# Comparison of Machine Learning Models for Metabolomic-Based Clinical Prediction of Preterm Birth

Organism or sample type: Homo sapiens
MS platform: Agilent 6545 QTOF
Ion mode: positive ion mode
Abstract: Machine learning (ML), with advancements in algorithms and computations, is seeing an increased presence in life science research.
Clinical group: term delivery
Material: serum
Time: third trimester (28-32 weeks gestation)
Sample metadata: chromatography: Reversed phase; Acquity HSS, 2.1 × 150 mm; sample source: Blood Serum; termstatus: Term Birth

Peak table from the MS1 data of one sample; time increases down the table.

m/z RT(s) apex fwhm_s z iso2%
182.190 329 1.8e3 3 - -
386.240 329 6.5e2 3 - -
343.172 330 1.7e3 4 1 -
313.161 330 2.9e3 3 1 -
253.105 330 1.2e3 9 - -
109.064 330 6.8e2 6 - -
214.143 331 8.2e2 4 - -
134.546 331 5.7e2 4 - -
233.076 331 5.0e2 6 - -
211.094 331 8.4e2 8 - -
197.078 331 8.0e2 4 - -
400.289 332 5.2e2 7 - -
191.115 332 5.0e2 6 - -
567.334 332 1.2e3 7 - -
497.308 332 6.7e2 5 - -
830.512 332 5.1e2 4 - -
223.093 332 1.8e3 6 - -
227.126 332 1.6e3 6 - -
247.093 332 7.1e2 4 - -
299.182 333 6.3e2 7 - -
291.120 333 9.6e2 4 - -
154.123 333 8.0e2 3 - -
375.198 333 7.4e2 9 - -
225.146 334 6.8e2 6 - -
269.136 335 2.9e3 12 1 -
241.104 335 2.5e3 4 1 -
283.151 335 2.0e3 4 - -
217.990 335 1.6e3 3 - -
202.017 335 1.6e3 3 - -
101.060 335 1.3e3 7 - -
262.987 335 5.8e2 3 - -
234.993 335 5.2e2 3 - -
160.991 335 3.1e3 3 - -
235.154 335 1.7e3 6 - -
208.035 335 8.9e2 4 - -
213.073 335 7.7e2 4 - -
137.054 335 5.4e2 5 - -
197.115 336 1.5e3 5 - -
267.120 337 2.5e3 12 - -
281.099 337 1.6e3 7 - -
351.111 337 1.1e3 3 - -
245.174 337 9.0e2 3 - -
156.068 337 7.8e2 4 - -
444.315 337 6.2e2 9 - -
403.229 337 5.2e2 9 - -
218.087 338 2.2e3 3 2 -
285.065 338 1.1e3 4 - -
296.156 338 9.3e2 3 - -
611.359 338 7.9e2 7 - -
345.187 338 7.2e2 10 - -
223.049 338 6.9e2 3 - -
247.089 338 6.4e2 3 - -
86.517 338 6.0e2 7 - -
405.206 338 5.9e2 3 - -
465.200 338 2.2e3 2 1 -
172.028 338 2.1e3 4 - -
292.070 338 2.0e3 4 - -
71.085 338 1.5e3 4 - -
434.158 338 1.0e3 3 1 -
307.151 338 9.9e2 6 - -
291.051 338 8.2e2 4 - -
136.056 338 7.2e2 4 - -
482.190 338 6.4e2 2 - -
112.990 338 6.3e2 5 - -
209.079 338 6.1e2 8 - -
212.098 338 6.1e2 3 - -
208.130 338 5.8e2 10 - -
211.131 338 5.4e2 8 - -
290.044 338 5.3e2 3 - -
112.028 338 5.2e2 4 - -
217.081 338 3.8e3 3 - -
99.080 338 3.3e3 4 - -
161.065 338 1.7e3 5 - -
235.092 338 1.6e3 8 - -
202.113 338 1.2e3 3 2 -
117.091 338 9.1e2 3 - -
126.549 338 7.6e2 9 - -
401.183 338 6.5e2 3 - -
155.107 338 5.5e2 5 - -
155.038 338 5.4e2 4 - -
109.101 339 1.5e3 4 - -
201.096 339 1.2e3 4 - -
127.111 339 7.8e2 4 - -
211.064 339 5.6e2 4 - -
177.088 340 2.4e3 4 - -
186.221 340 1.8e3 4 1 -
184.206 340 1.6e3 4 - -
419.224 340 8.6e2 8 - -
273.120 340 1.2e3 3 - -
144.982 340 1.1e3 39 - -
191.031 340 1.1e3 4 - -
188.107 340 8.1e2 3 - -
151.039 340 5.4e2 2 - -
234.112 340 3.4e3 3 - -
122.096 340 1.1e3 5 - -
205.133 340 7.8e2 3 - -
235.130 340 7.3e2 4 - -
142.122 341 7.8e2 6 - -
69.994 342 5.6e2 10 - -
220.131 342 1.0e3 3 - -
181.120 342 9.8e2 3 - -
239.162 342 8.3e2 9 - -
139.112 342 5.4e2 10 - -
267.156 343 1.2e3 5 - -
199.094 343 9.7e2 4 - -
123.091 343 5.0e2 6 - -
488.341 343 5.9e2 7 - -
333.143 344 3.1e3 4 1 -
233.201 344 1.8e3 5 - -
90.507 344 1.0e3 10 - -
103.955 344 5.1e2 38 - -
207.159 344 1.9e3 3 - -
247.154 344 5.4e2 3 - -
280.165 344 1.1e3 4 1 -
250.141 345 5.8e2 4 - -
153.128 346 1.6e3 3 - -
151.070 346 1.3e3 3 - -
135.117 346 8.2e2 3 - -
227.164 346 6.8e2 3 - -
263.185 346 6.6e2 3 - -
315.176 346 5.7e2 6 - -
224.127 346 5.1e2 4 - -
98.984 346 1.4e3 4 - -
183.078 347 3.6e3 3 - -
122.964 347 1.0e3 11 - -
355.125 347 9.3e2 4 - -
463.249 347 8.1e2 8 - -
357.187 348 2.8e3 5 1 -
309.226 348 6.7e2 7 - -
91.504 348 5.1e2 9 - -
537.323 348 3.3e3 8 1 -
169.086 348 1.2e3 21 - -
164.071 348 9.3e2 3 - -
265.104 348 9.1e2 4 - -
507.276 348 5.3e2 5 - -
203.104 348 7.3e2 3 - -
281.135 349 9.2e2 19 - -
238.142 349 7.4e2 3 - -
200.128 349 2.0e3 2 - -
241.140 349 1.8e3 4 - -
161.065 349 1.5e3 10 - -
269.099 349 1.2e3 3 - -
300.216 349 9.4e2 3 - -
86.517 349 5.0e2 10 - -
251.089 349 3.2e3 11 1 -
246.130 349 9.5e2 4 - -
112.990 349 7.8e2 9 - -
296.107 349 7.6e2 4 - -
301.142 350 6.4e2 2 - -
202.614 350 1.1e3 5 - -
341.190 350 5.8e2 4 - -
88.932 350 5.7e2 6 - -
219.089 350 2.0e3 4 2 -
273.070 350 1.6e3 4 - -
217.589 350 1.2e3 4 - -
403.228 350 1.1e3 5 - -
345.158 350 9.9e2 5 - -
225.110 350 9.2e2 6 - -
327.143 350 9.1e2 5 - -
131.929 350 7.9e2 5 - -
331.617 350 7.7e2 5 - -
314.148 350 7.2e2 4 - -
217.088 350 7.0e2 5 - -
140.068 350 6.8e2 4 - -
416.148 350 6.1e2 4 - -
319.083 350 5.6e2 4 - -
335.102 350 5.5e2 3 - -
189.050 350 5.3e2 4 - -
231.107 350 5.0e2 4 - -
313.147 351 3.5e3 4 2 -
425.212 351 3.4e3 4 1 -
343.067 351 2.9e3 4 - -
223.049 351 2.3e3 4 - -
235.092 351 2.3e3 8 - -
360.056 351 1.5e3 3 - -
333.038 351 5.9e2 4 - -
365.049 351 5.6e2 4 - -
202.113 351 3.5e3 4 - -
212.098 351 3.5e3 5 2 -
281.098 351 2.7e3 5 1 -
155.038 351 2.6e3 4 - -
419.194 351 2.4e3 4 1 -
71.086 351 2.1e3 8 - -
229.076 351 2.0e3 5 - -
263.057 351 1.5e3 4 - -
107.966 351 1.5e3 3 - -
117.091 351 1.2e3 4 - -
456.140 351 8.6e2 4 - -
432.163 351 8.1e2 3 - -
245.047 351 8.0e2 4 - -
220.086 351 7.7e2 4 - -
303.080 351 6.5e2 4 - -
321.121 351 3.1e3 4 1 -
324.136 351 1.2e3 5 2 -
332.120 351 9.1e2 5 2 -
90.976 351 6.0e2 4 - -
426.676 351 5.4e2 4 - -
550.176 351 5.2e2 4 - -
297.062 352 1.7e3 5 - -
273.109 352 6.9e2 5 - -
